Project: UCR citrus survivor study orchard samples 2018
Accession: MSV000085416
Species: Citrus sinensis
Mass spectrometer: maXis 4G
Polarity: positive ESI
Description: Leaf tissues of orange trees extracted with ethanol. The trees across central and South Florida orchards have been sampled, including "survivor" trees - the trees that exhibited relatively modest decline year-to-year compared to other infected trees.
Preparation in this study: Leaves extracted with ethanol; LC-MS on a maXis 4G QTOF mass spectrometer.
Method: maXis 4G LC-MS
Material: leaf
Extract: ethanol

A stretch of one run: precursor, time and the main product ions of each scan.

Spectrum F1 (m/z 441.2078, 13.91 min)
mzs: [116.069,121.060,123.040,124.046,137.056,165.088,195.062,237.112,251.138,253.142,351.226,369.190,439.230,441.210]
intensities: [29,20,44,24,30,28,24,39,21,26,22,20,100,94]

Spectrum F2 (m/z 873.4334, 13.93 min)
mzs: [207.030,261.222,282.942,313.277,314.297,314.967,335.260,374.991,469.257,591.485,613.214,635.195,637.204,873.421]
intensities: [20,74,23,100,20,31,31,54,19,23,19,25,20,86]

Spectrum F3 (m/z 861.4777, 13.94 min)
mzs: [181.081,270.986,288.996,301.210,323.195,329.026,330.039,583.252,584.256,585.263,605.237,606.232,607.245,861.479]
intensities: [2,9,3,4,2,11,2,15,3,2,17,4,2,100]

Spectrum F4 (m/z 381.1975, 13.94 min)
mzs: [123.040,165.052,207.094,221.119,257.081,275.174,291.230,309.129,313.144,314.141,321.172,379.134,379.178,381.195]
intensities: [18,14,12,13,26,9,11,8,100,21,9,10,16,39]

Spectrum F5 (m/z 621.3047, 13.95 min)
mzs: [137.058,197.077,212.914,432.204,447.217,533.252,561.279,562.285,618.465,619.099,619.277,619.312,619.454,621.309]
intensities: [13,10,12,10,9,21,17,12,10,15,11,12,10,100]

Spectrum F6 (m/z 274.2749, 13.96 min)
mzs: [106.084,173.073,202.088,214.145,217.109,224.105,230.028,255.253,256.131,256.173,257.144,257.266,259.980,274.276]
intensities: [18,7,27,8,10,10,9,10,8,9,11,9,9,100]

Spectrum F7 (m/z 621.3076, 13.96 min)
mzs: [179.103,187.043,209.078,223.095,277.144,379.222,459.213,460.225,533.252,561.301,619.094,619.312,619.390,621.308]
intensities: [15,14,17,21,16,15,14,21,16,36,21,15,21,100]

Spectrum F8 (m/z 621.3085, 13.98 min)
mzs: [218.100,340.357,351.210,445.204,446.209,459.218,475.240,561.278,562.283,618.353,618.535,619.306,619.534,621.307]
intensities: [8,15,8,10,11,11,12,16,9,8,8,21,11,100]

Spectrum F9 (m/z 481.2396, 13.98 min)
mzs: [123.047,181.078,222.119,223.092,237.113,249.106,251.069,293.134,295.159,349.158,478.239,479.187,479.224,479.259]
intensities: [65,40,33,53,48,30,69,53,32,31,41,45,97,100]

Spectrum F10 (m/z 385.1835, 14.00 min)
mzs: [80.947,123.042,133.967,137.058,173.015,183.063,197.078,235.125,255.117,295.158,338.343,383.175,383.199,385.187]
intensities: [12,66,18,45,12,24,24,13,62,15,18,50,68,100]

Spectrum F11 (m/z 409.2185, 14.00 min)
mzs: [109.064,123.038,179.104,209.080,233.145,237.125,251.124,279.115,279.259,307.155,381.055,407.170,407.209,409.220]
intensities: [12,20,26,14,13,12,18,14,11,12,14,15,46,100]

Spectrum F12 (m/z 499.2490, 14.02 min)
mzs: [123.039,138.066,180.778,181.082,193.082,197.078,211.057,237.106,313.166,367.172,496.207,496.266,497.270,499.244]
intensities: [44,16,22,26,22,21,16,17,16,20,18,24,100,54]

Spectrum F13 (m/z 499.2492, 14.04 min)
mzs: [123.040,137.057,139.075,151.075,163.072,225.113,253.138,255.115,267.958,307.229,351.171,371.245,497.255,499.255]
intensities: [39,58,21,34,20,21,35,32,29,24,25,22,100,94]

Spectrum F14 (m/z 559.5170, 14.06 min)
mzs: [123.058,161.091,165.051,197.080,209.069,227.022,236.094,237.102,267.116,369.122,557.264,557.295,557.485,559.518]
intensities: [4,5,5,8,5,4,4,4,8,5,6,7,7,100]

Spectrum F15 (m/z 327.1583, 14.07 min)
mzs: [169.101,211.077,213.054,217.046,239.068,240.074,241.048,255.064,259.097,271.098,285.114,297.111,325.165,327.160]
intensities: [5,6,8,7,20,7,18,6,6,21,17,24,7,100]

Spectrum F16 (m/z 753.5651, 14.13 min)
mzs: [291.153,313.236,337.275,427.269,707.525,708.523,709.529,710.395,711.388,750.396,750.531,751.366,751.490,753.557]
intensities: [11,11,18,13,23,18,16,14,15,12,16,17,15,100]

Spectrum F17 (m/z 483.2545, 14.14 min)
mzs: [121.061,123.037,127.110,137.059,164.076,197.081,237.108,238.116,254.114,259.109,371.114,481.240,481.341,483.258]
intensities: [24,29,19,20,21,23,36,28,22,19,23,82,20,100]

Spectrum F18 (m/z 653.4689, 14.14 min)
mzs: [114.068,167.139,177.091,179.104,181.083,197.077,207.092,263.118,282.279,293.174,299.302,651.370,651.405,653.470]
intensities: [7,6,6,7,8,8,6,6,6,7,9,6,7,100]

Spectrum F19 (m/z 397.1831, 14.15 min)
mzs: [139.037,191.063,197.077,209.078,237.105,267.089,337.229,339.156,352.669,357.141,395.106,395.166,395.200,397.188]
intensities: [24,29,24,33,23,18,17,29,18,17,21,47,100,78]

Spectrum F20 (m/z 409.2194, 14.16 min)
mzs: [123.043,137.095,147.003,205.082,211.094,223.097,235.089,249.120,325.166,349.162,349.202,407.201,407.243,409.221]
intensities: [25,13,14,28,13,22,14,13,13,14,35,100,36,83]

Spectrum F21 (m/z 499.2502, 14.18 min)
mzs: [123.040,125.020,137.057,177.084,224.094,251.127,309.125,309.164,369.188,411.165,496.249,497.233,497.279,499.253]
intensities: [57,23,42,18,19,30,16,18,16,17,31,89,68,100]

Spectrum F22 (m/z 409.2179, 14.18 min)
mzs: [111.078,137.057,138.064,139.075,193.085,197.081,223.093,230.933,237.108,237.129,275.169,396.254,407.207,407.314]
intensities: [57,81,77,60,79,61,86,86,79,69,73,60,100,80]

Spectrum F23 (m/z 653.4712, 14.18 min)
mzs: [85.100,123.042,137.053,177.089,179.064,236.158,289.034,384.195,385.193,439.182,471.263,561.373,651.377,653.470]
intensities: [9,18,13,16,8,10,11,9,9,10,9,8,18,100]

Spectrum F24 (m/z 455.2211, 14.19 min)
mzs: [123.040,151.038,165.055,179.069,195.097,197.074,207.060,225.063,267.125,367.167,453.203,453.245,453.335,455.224]
intensities: [78,23,45,31,35,25,22,21,37,25,73,67,27,100]

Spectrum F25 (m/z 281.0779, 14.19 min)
mzs: [132.983,149.141,170.160,179.100,192.083,223.132,241.042,245.230,247.241,259.905,265.237,279.117,279.152,281.079]
intensities: [15,15,17,12,17,11,12,16,11,14,12,17,15,100]

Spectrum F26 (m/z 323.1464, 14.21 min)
mzs: [167.069,193.085,205.046,211.074,235.128,237.106,241.051,253.106,263.124,265.067,265.100,281.075,321.156,323.148]
intensities: [5,9,7,9,8,7,10,7,8,5,15,24,8,100]

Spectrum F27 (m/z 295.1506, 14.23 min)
mzs: [107.966,123.039,158.963,165.053,169.045,177.081,179.063,195.095,226.952,231.956,235.135,237.110,293.125,295.150]
intensities: [10,29,26,9,10,8,24,9,11,11,23,63,11,100]

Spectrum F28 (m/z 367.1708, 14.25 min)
mzs: [123.040,137.055,179.103,181.083,209.080,249.145,277.144,293.130,301.100,307.151,365.148,365.225,365.262,367.171]
intensities: [19,21,13,19,11,13,13,15,11,12,38,15,20,100]

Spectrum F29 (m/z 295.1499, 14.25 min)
mzs: [90.975,158.094,158.962,163.074,177.139,196.096,208.104,223.090,226.953,237.108,275.206,293.141,293.173,295.149]
intensities: [17,11,43,18,14,10,10,13,13,32,10,14,22,100]

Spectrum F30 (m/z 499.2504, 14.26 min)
mzs: [90.972,123.042,181.080,195.099,197.078,210.965,237.107,251.126,255.123,277.143,295.148,497.212,497.270,499.251]
intensities: [19,22,28,28,26,21,35,24,20,20,21,32,80,100]

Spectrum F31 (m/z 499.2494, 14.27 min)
mzs: [123.040,137.056,193.077,195.100,197.084,211.098,237.108,309.152,320.799,334.246,405.224,497.237,497.267,499.253]
intensities: [49,20,22,28,29,25,46,19,21,18,23,65,44,100]

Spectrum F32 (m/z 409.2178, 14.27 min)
mzs: [123.042,136.047,153.058,177.086,195.093,210.083,291.120,337.163,339.145,407.169,407.203,407.269,407.317,409.218]
intensities: [18,27,17,27,18,18,18,21,20,18,93,31,18,100]

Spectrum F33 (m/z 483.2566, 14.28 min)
mzs: [123.042,127.074,177.090,188.963,195.100,197.081,235.137,252.071,252.124,261.144,353.196,480.297,481.243,483.255]
intensities: [27,21,12,20,17,12,12,13,12,13,18,12,100,77]

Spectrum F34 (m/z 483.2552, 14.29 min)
mzs: [124.048,177.086,191.068,195.100,197.080,207.102,235.132,279.122,295.135,307.150,349.192,351.167,481.243,483.258]
intensities: [12,13,12,14,15,15,17,17,14,12,15,15,79,100]

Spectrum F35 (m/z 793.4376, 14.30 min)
mzs: [137.054,431.210,475.211,491.189,492.194,518.224,519.183,532.246,549.198,551.213,552.204,609.219,791.513,793.439]
intensities: [4,4,4,7,4,3,4,4,4,16,8,14,6,100]

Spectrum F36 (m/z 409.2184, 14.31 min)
mzs: [95.085,123.042,123.080,166.063,181.081,193.085,195.097,235.137,295.122,296.160,306.139,407.192,407.237,409.219]
intensities: [13,18,13,14,23,14,27,12,12,12,16,39,35,100]

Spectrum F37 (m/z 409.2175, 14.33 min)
mzs: [80.024,123.043,177.087,179.068,193.083,237.107,251.084,253.135,255.114,319.187,333.137,349.225,381.050,407.198]
intensities: [16,16,34,15,22,32,17,21,16,20,14,23,17,100]

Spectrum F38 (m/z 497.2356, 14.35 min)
mzs: [109.050,123.042,177.088,226.950,227.090,237.112,318.792,335.099,345.247,381.812,409.227,471.786,494.314,495.258]
intensities: [46,47,43,51,40,59,50,37,37,77,45,55,52,100]

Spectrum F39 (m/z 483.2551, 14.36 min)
mzs: [107.083,123.041,125.032,179.072,181.087,183.065,237.109,267.079,295.113,307.230,395.231,481.211,481.266,483.258]
intensities: [17,46,17,21,28,20,53,17,20,17,23,27,59,100]

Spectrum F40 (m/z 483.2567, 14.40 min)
mzs: [121.059,123.041,138.063,195.097,201.041,223.092,225.075,251.158,267.115,369.131,421.254,481.239,481.278,483.257]
intensities: [16,26,22,11,11,24,11,12,12,15,14,100,37,76]

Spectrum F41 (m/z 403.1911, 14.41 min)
mzs: [107.042,137.062,181.084,189.103,199.049,275.154,334.118,335.068,335.123,347.255,401.182,401.279,401.308,403.189]
intensities: [20,20,27,15,20,15,25,16,47,15,50,18,16,100]

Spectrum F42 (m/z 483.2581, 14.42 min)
mzs: [123.044,125.059,137.056,179.067,181.083,237.115,271.166,295.153,381.228,408.151,481.149,481.185,481.249,483.253]
intensities: [37,15,23,40,26,59,17,16,16,23,16,19,100,35]

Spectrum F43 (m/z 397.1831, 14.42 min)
mzs: [103.012,123.043,137.059,193.087,226.955,241.110,265.111,265.138,311.150,333.207,365.072,395.157,395.209,397.184]
intensities: [17,37,22,24,20,17,18,19,20,17,24,32,100,71]

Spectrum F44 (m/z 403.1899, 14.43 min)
mzs: [123.039,175.077,193.118,211.099,213.116,213.164,233.183,235.128,237.873,334.103,335.125,401.174,401.215,403.191]
intensities: [22,17,18,20,38,18,20,29,18,23,65,56,42,100]

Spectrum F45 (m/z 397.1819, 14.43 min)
mzs: [90.974,123.042,158.922,166.123,177.010,184.900,207.064,209.013,280.154,295.151,395.121,395.180,395.248,397.182]
intensities: [21,41,19,19,18,18,23,21,22,20,19,49,25,100]

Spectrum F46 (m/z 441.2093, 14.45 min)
mzs: [121.067,123.041,124.048,193.083,209.084,235.125,237.104,251.127,283.110,353.154,367.173,439.199,439.238,441.212]
intensities: [44,95,38,32,43,32,41,44,29,37,36,89,77,100]

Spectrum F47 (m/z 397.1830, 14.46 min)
mzs: [123.043,139.082,151.152,181.089,193.081,209.077,211.094,249.108,267.129,337.204,379.308,395.162,395.206,397.187]
intensities: [77,26,27,41,31,31,30,26,48,41,24,29,100,85]

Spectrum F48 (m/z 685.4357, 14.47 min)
mzs: [123.043,184.879,311.181,324.150,406.225,615.497,616.505,680.394,682.485,682.997,683.325,683.393,683.494,685.438]
intensities: [4,5,5,6,5,30,7,5,26,17,5,9,22,100]

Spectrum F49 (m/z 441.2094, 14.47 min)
mzs: [123.040,137.057,166.792,181.079,195.098,237.109,251.128,253.106,311.149,403.188,439.201,439.220,439.342,441.206]
intensities: [30,32,14,19,16,21,14,20,25,14,29,32,19,100]

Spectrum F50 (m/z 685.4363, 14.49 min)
mzs: [153.055,191.131,285.020,369.184,497.223,615.502,616.500,682.490,682.600,682.990,683.314,683.501,683.613,685.432]
intensities: [4,4,5,4,4,8,5,36,6,11,5,17,6,100]

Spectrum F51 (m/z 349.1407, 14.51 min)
mzs: [158.964,161.131,193.093,214.991,221.080,223.090,265.100,283.118,291.171,293.142,319.135,347.162,347.203,349.143]
intensities: [8,3,4,5,3,4,9,4,8,4,4,7,4,100]

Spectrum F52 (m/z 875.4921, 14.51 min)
mzs: [270.985,313.274,329.025,331.013,333.275,353.266,597.269,598.289,605.243,607.247,619.190,872.550,873.447,875.495]
intensities: [8,5,9,4,4,5,15,4,11,5,6,4,6,100]

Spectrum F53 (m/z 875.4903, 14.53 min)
mzs: [226.953,249.121,270.980,288.996,313.270,323.192,329.024,596.213,597.271,598.258,605.231,606.244,873.424,875.492]
intensities: [4,4,7,11,4,4,17,4,11,3,20,8,5,100]

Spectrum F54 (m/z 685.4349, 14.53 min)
mzs: [137.054,158.963,167.086,216.925,237.008,291.117,295.147,312.188,405.090,509.333,560.536,682.486,682.985,685.436]
intensities: [9,16,9,18,9,8,8,9,9,10,9,21,31,100]

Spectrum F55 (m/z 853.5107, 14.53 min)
mzs: [269.173,282.185,323.237,329.037,367.278,376.252,627.497,628.497,629.508,717.456,730.818,849.479,851.783,853.512]
intensities: [10,11,10,10,26,11,54,32,11,9,9,14,22,100]

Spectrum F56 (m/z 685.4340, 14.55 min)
mzs: [156.990,166.061,211.092,226.955,261.157,273.113,282.039,314.103,342.868,615.651,682.484,683.497,683.637,685.439]
intensities: [17,22,17,16,18,24,24,23,19,22,78,26,18,100]

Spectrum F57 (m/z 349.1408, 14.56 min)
mzs: [149.018,181.046,184.892,216.922,218.929,229.107,235.088,236.904,277.139,281.142,293.141,304.044,333.168,349.143]
intensities: [7,11,6,10,7,7,6,6,6,7,8,6,6,100]

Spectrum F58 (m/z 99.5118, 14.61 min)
mzs: [78.999,79.993,83.998,88.003,89.001,92.951,97.009,98.004]
intensities: [50,19,11,100,25,14,91,22]

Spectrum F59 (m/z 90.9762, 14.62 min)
mzs: [78.998,80.007,83.932,83.996,87.974,88.004,89.000,89.021,90.977]
intensities: [30,3,3,3,3,100,7,2,2]

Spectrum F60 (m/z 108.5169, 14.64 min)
mzs: [78.997,82.995,83.929,83.998,85.008,87.004,88.003,94.011,95.011,96.008,97.007,98.014,99.945,106.013]
intensities: [17,10,6,12,10,100,26,10,9,54,54,31,11,29]

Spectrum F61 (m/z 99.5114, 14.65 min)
mzs: [78.999,79.014,79.996,80.994,83.995,84.995,87.004,88.004,88.023,89.001,93.001,96.008,97.009,98.007]
intensities: [19,3,7,4,6,3,9,95,17,24,4,11,100,44]

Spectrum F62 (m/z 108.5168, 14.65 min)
mzs: [77.997,82.996,85.009,86.005,87.003,88.003,89.006,90.946,94.010,96.009,97.008,98.013,105.014]
intensities: [24,7,2,5,100,14,3,3,4,39,7,10,5]

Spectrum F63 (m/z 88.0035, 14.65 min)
mzs: [74.997,76.000,77.999,78.998,82.997,86.006,88.002]
intensities: [21,43,100,7,26,45,32]

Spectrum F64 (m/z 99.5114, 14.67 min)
mzs: [77.992,79.001,79.020,79.994,83.995,87.005,88.004,88.023,89.001,89.967,93.001,96.007,97.010,98.006]
intensities: [5,16,14,8,8,27,100,50,33,4,5,21,68,36]

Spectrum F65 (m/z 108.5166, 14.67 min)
mzs: [77.998,78.998,82.996,86.005,87.003,89.007,96.008,97.007,98.011]
intensities: [31,3,7,12,100,2,53,4,4]

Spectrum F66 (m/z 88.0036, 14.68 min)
mzs: [77.000,77.997,78.999,86.008]
intensities: [40,100,23,27]

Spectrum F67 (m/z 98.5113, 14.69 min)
mzs: [77.998,82.996,87.004,88.003,89.002,96.008,96.131,97.009]
intensities: [14,4,100,22,3,61,3,43]

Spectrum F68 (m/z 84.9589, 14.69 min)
mzs: [79.996,84.959]
intensities: [15,100]

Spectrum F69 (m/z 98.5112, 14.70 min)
mzs: [77.998,82.996,86.005,87.003,88.004,88.023,95.013,96.009,97.009]
intensities: [23,6,4,100,11,2,2,54,18]

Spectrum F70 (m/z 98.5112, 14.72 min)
mzs: [77.975,77.998,79.993,82.997,87.004,88.002,88.026,95.014,95.968,96.009,97.009]
intensities: [2,21,2,7,100,4,2,5,3,54,20]

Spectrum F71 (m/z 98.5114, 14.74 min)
mzs: [77.001,77.998,82.994,87.003,89.939,95.014,96.008,97.009]
intensities: [3,26,5,100,3,2,67,12]

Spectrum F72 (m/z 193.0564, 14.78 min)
mzs: [84.959,123.964,128.950,130.017,135.044,138.033,143.025,152.030,155.087,161.033,170.040,170.973,179.047,182.053]
intensities: [34,33,19,27,66,22,18,48,23,86,100,20,63,30]

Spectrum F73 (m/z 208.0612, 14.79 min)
mzs: [84.959,125.985,126.040,128.012,128.060,128.953,143.998,155.085,176.039,185.047,192.057,194.051,199.060,208.060]
intensities: [100,64,7,11,11,7,27,7,16,45,9,14,8,11]

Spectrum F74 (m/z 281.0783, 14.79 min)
mzs: [106.983,115.961,186.063,192.032,209.090,213.049,215.794,229.083,241.858,241.888,259.059,259.894,275.908,281.081]
intensities: [5,4,4,4,5,4,5,8,5,5,5,11,6,100]

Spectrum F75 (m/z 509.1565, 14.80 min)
mzs: [214.920,229.087,232.928,243.063,251.066,252.070,269.078,281.078,282.084,283.074,299.085,311.132,395.123,401.124]
intensities: [4,4,5,4,44,9,4,100,12,4,11,4,5,7]

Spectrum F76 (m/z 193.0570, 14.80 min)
mzs: [129.071,135.042,138.033,143.028,149.944,152.029,161.034,162.038,170.042,170.973,171.097,179.045,185.063,193.054]
intensities: [23,28,15,33,17,65,98,16,100,45,16,23,18,35]

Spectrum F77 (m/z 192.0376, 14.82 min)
mzs: [122.016,128.951,135.120,144.013,149.951,152.933,160.018,167.959,167.976,168.035,169.054,176.041,186.037,189.053]
intensities: [62,93,47,45,100,72,48,62,71,55,46,49,49,85]

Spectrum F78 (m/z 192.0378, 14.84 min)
mzs: [105.932,113.067,126.968,127.962,128.949,147.001,149.046,149.941,151.943,159.966,185.061,186.069,187.058,192.037]
intensities: [23,31,26,22,100,25,22,26,43,29,42,22,23,53]

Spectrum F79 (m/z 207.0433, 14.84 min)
mzs: [84.959,125.881,125.984,126.981,143.996,146.962,166.984,175.021,177.967,180.000,195.062,200.047,201.062,207.044]
intensities: [100,9,45,9,53,15,8,10,8,9,8,21,9,19]

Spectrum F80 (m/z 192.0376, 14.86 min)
mzs: [88.968,108.986,128.949,131.049,145.003,151.944,160.018,164.982,172.935,179.044,181.033,183.033,185.063,189.053]
intensities: [49,48,96,58,43,42,100,82,43,44,80,72,61,55]

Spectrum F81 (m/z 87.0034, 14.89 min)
mzs: [77.001,77.998,87.004]
intensities: [83,23,100]

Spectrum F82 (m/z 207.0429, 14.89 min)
mzs: [84.960,105.067,106.960,125.986,127.976,128.953,141.073,143.997,148.965,185.060,187.035,192.020,196.037,200.044]
intensities: [100,21,20,92,15,68,16,54,16,24,16,22,16,22]

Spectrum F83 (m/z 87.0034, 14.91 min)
mzs: [77.001,77.998,81.996,87.003]
intensities: [48,23,37,100]

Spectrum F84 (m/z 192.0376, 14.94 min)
mzs: [113.965,128.951,140.948,146.960,148.986,149.940,149.997,160.017,164.985,172.026,175.038,181.031,185.053,192.040]
intensities: [34,46,41,35,37,42,28,74,30,100,27,36,31,91]

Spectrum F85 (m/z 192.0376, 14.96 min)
mzs: [123.963,128.950,131.971,135.046,144.984,160.018,162.022,164.982,167.037,174.053,183.078,185.059,190.085,192.038]
intensities: [14,26,14,19,24,13,22,15,13,13,18,23,18,100]

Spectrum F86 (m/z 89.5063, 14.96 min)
mzs: [76.988,77.000,77.998,81.936,81.998,82.995,86.006,86.948,87.003,88.004]
intensities: [2,5,24,8,2,4,15,3,100,6]

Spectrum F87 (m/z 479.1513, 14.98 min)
mzs: [213.054,251.068,252.069,269.074,270.077,370.097]
intensities: [2,100,11,10,3,2]

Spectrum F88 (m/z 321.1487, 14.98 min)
mzs: [91.055,113.869,144.057,185.060,200.044,215.065,243.065,259.097,278.061,281.077,282.083,296.076,297.075,299.092]
intensities: [7,6,7,10,13,7,10,16,7,100,22,7,6,20]

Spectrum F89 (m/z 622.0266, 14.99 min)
mzs: [214.057,216.073,227.072,242.921,243.066,259.094,267.941,270.919,278.064,329.008,386.110,447.846,455.969,622.023]
intensities: [13,16,16,11,12,18,22,11,12,10,12,10,10,100]

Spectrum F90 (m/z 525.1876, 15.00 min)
mzs: [174.899,229.081,243.063,258.100,265.082,266.090,267.098,268.105,271.134,277.106,281.078,282.082,299.087,371.103]
intensities: [4,4,9,4,100,14,39,5,4,4,57,6,13,6]

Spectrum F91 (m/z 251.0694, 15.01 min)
mzs: [84.960,113.963,139.989,180.865,195.065,200.047,203.184,204.996,208.911,221.066,226.919,227.852,249.112,251.069]
intensities: [14,10,7,10,8,13,8,10,9,17,19,7,15,100]
